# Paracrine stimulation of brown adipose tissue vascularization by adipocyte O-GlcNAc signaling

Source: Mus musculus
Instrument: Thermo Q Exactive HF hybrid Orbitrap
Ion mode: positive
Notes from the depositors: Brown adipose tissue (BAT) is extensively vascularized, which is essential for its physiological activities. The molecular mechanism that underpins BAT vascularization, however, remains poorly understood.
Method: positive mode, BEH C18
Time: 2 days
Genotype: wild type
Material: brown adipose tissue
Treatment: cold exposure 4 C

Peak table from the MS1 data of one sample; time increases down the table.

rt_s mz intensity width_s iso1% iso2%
660 434.7620 2.8e6 3 48 -
660 852.5512 2.0e6 3 55 13
660 730.5385 1.3e6 3 44 12
660 442.7482 1.1e6 3 46 -
660 384.7463 5.1e5 3 50 -
660 442.2499 4.7e5 3 - -
660 426.7733 4.1e5 3 68 -
661 738.5073 3.5e5 3 - -
663 788.5227 1.8e6 3 42 13
663 413.7385 1.1e6 3 48 -
663 810.5052 4.0e5 3 51 -
663 421.7244 3.4e5 3 51 -
663 161.0123 4.2e6 6 - -
663 756.5534 3.4e6 3 45 12
663 397.7541 1.3e6 3 38 -
663 778.5357 1.0e6 3 49 -
664 405.7406 4.1e5 3 55 -
665 806.5697 4.4e6 3 50 15
665 422.7620 1.8e6 3 43 -
665 828.5522 1.4e6 5 46 12
665 714.5071 6.5e5 3 40 -
665 376.7306 4.1e5 4 45 -
665 430.2497 4.0e5 3 - -
666 780.5540 1.3e6 3 47 -
666 430.7482 5.4e5 5 57 -
666 409.7542 4.6e5 3 60 -
666 802.5363 3.8e5 3 52 -
667 134.9588 1.7e6 154 - -
667 101.0085 4.4e6 39 - -
667 134.9966 1.3e6 8 - -
667 401.7384 6.5e5 3 45 -
667 559.4337 3.4e5 2 - -
668 764.5224 7.6e5 3 53 15
670 804.5516 3.3e6 5 46 9
670 418.7480 2.1e6 4 45 -
670 402.7731 1.1e6 4 61 -
670 418.2497 1.0e6 4 - -
670 801.5434 5.7e5 3 103 -
673 740.5231 1.7e6 3 47 12
673 389.7384 1.1e6 4 47 -
